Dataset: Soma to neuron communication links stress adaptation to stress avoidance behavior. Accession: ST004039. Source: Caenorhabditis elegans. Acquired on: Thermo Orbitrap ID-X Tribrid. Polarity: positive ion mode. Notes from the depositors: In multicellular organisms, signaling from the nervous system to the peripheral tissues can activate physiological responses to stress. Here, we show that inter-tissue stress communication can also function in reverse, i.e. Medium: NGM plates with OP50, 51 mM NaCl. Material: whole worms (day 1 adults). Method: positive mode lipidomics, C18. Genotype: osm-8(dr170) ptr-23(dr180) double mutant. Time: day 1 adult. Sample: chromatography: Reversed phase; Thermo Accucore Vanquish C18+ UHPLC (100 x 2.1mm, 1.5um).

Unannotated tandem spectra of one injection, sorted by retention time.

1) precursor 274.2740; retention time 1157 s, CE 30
70.020, 115
125.024, 127
230.051, 141
239.129, 176
274.274, 1000

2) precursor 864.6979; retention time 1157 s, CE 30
95.085, 1000
790.185, 689
853.683, 707

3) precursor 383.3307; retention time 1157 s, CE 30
73.056, 165
88.112, 227
97.855, 139
109.102, 189
252.895, 175
383.328, 1000

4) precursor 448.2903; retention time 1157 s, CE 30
68.957, 117
88.112, 1000
102.128, 115
395.665, 118

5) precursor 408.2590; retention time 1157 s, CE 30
51.551, 906
62.158, 866
88.957, 873
101.285, 1000
223.308, 869

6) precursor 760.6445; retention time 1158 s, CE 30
109.101, 641
121.101, 802
133.086, 666
135.118, 682
184.074, 1000
297.242, 612
369.217, 580
503.409, 962
620.767, 604

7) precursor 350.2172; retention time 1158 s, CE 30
51.796, 833
52.949, 722
53.392, 915
53.940, 730
54.380, 894
72.595, 1000
82.315, 780
91.633, 841
95.304, 905
106.715, 896
159.113, 900
334.556, 809

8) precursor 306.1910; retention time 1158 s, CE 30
104.206, 1000
130.631, 863

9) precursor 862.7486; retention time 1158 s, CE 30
91.054, 726
93.070, 469
93.961, 474
95.086, 742
109.101, 692
121.101, 777
133.101, 564
135.117, 541
145.102, 410
147.116, 432
159.117, 517
184.074, 1000
201.164, 649
305.054, 396
424.385, 502
543.440, 663
549.491, 769
559.465, 440

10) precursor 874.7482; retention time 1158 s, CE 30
93.070, 571
95.086, 799
96.988, 629
119.086, 674
131.086, 852
133.101, 699
135.116, 751
137.838, 497
184.073, 1000
227.076, 467

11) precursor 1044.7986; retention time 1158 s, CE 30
310.311, 906
339.072, 242
347.730, 231
353.304, 513
625.523, 275
637.520, 1000

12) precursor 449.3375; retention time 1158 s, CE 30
59.060, 1000
88.112, 390
210.968, 194
395.362, 174

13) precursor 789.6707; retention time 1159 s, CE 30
139.541, 233
184.074, 1000
703.511, 256

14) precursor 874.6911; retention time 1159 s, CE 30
95.085, 740
121.101, 660
180.850, 593
184.074, 1000
237.121, 658
602.071, 686
634.174, 658

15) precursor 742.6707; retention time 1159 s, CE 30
181.650, 573
198.548, 705
282.280, 1000
284.523, 641

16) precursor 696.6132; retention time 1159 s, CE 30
83.086, 392
95.085, 301
97.101, 500
111.117, 329
121.101, 227
135.117, 318
149.133, 237
161.131, 192
163.113, 165
175.147, 227
182.147, 169
201.164, 317
250.253, 368
251.256, 469
267.211, 302
285.221, 835
303.230, 1000
411.346, 218
511.921, 175

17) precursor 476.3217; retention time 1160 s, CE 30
54.037, 293
59.911, 305
59.925, 364
88.112, 1000
102.127, 530
120.922, 342
146.178, 410
155.800, 325
469.038, 366

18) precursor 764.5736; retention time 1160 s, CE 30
86.074, 92
102.127, 1000
103.131, 141
144.052, 80
184.073, 87
677.066, 96

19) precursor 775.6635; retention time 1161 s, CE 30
184.073, 1000
233.764, 606
252.560, 649

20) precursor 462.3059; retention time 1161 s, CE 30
88.112, 1000
102.127, 444
161.080, 163
330.768, 162

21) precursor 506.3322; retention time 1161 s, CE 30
74.096, 187
88.112, 1000
110.871, 146
137.018, 155

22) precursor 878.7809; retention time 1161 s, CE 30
95.086, 388
135.117, 498
307.266, 310
561.487, 625
563.506, 652
601.520, 1000
767.009, 352

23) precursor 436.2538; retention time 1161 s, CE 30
56.130, 56
66.706, 54
71.085, 138
96.627, 52
98.272, 52
149.023, 1000
154.503, 65
167.034, 162

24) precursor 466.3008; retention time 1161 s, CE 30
53.031, 456
53.583, 404
70.636, 409
71.843, 403
88.112, 1000
175.548, 417
294.449, 440

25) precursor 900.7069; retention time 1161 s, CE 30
95.086, 961
131.086, 1000
133.102, 710
145.101, 774
175.198, 627
184.073, 710
587.509, 933
646.939, 696

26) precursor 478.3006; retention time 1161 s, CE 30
59.060, 22
67.192, 14
88.112, 1000
127.360, 14
278.293, 16

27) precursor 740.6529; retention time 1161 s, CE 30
81.958, 788
88.112, 1000
142.152, 786
184.075, 878
250.253, 914
297.270, 868
358.911, 894
454.521, 783

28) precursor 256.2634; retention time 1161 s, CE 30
54.092, 108
64.288, 84
209.743, 96
256.263, 1000

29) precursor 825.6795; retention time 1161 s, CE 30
87.135, 580
92.689, 651
97.057, 683
159.263, 566
184.073, 1000

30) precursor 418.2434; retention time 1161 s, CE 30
74.096, 469
88.112, 1000
102.127, 226
402.289, 201

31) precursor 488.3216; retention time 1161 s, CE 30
59.060, 270
88.112, 1000
102.128, 442
471.905, 187

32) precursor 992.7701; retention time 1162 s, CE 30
204.793, 543
282.279, 1000
401.277, 580
566.846, 609
731.041, 759

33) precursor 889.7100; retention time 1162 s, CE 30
93.070, 884
93.894, 298
95.086, 958
109.101, 462
119.086, 940
121.101, 604
131.086, 475
135.117, 730
147.117, 685
159.117, 345
173.132, 397
184.073, 375
201.163, 375
337.751, 337
575.500, 564
587.508, 1000

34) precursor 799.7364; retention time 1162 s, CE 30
101.886, 500
102.128, 954
121.101, 695
184.073, 1000
533.453, 471
534.462, 782
556.443, 547
717.655, 421

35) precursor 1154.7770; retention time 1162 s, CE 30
133.065, 1000
136.984, 650
242.034, 615
545.390, 644

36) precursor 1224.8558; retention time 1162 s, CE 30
184.073, 1000
683.224, 838
786.713, 870
870.273, 919

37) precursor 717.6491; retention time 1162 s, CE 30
132.908, 26
199.914, 21
529.804, 24
608.655, 28
717.656, 1000

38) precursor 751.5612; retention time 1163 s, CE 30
88.112, 1000
127.136, 42
142.127, 37
356.878, 42
358.079, 41
370.016, 48
438.277, 40

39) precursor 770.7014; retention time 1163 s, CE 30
88.112, 1000
162.911, 516
330.342, 432
577.891, 423
578.542, 503

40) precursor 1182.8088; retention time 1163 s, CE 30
133.065, 1000
403.033, 472
483.839, 426
764.527, 495
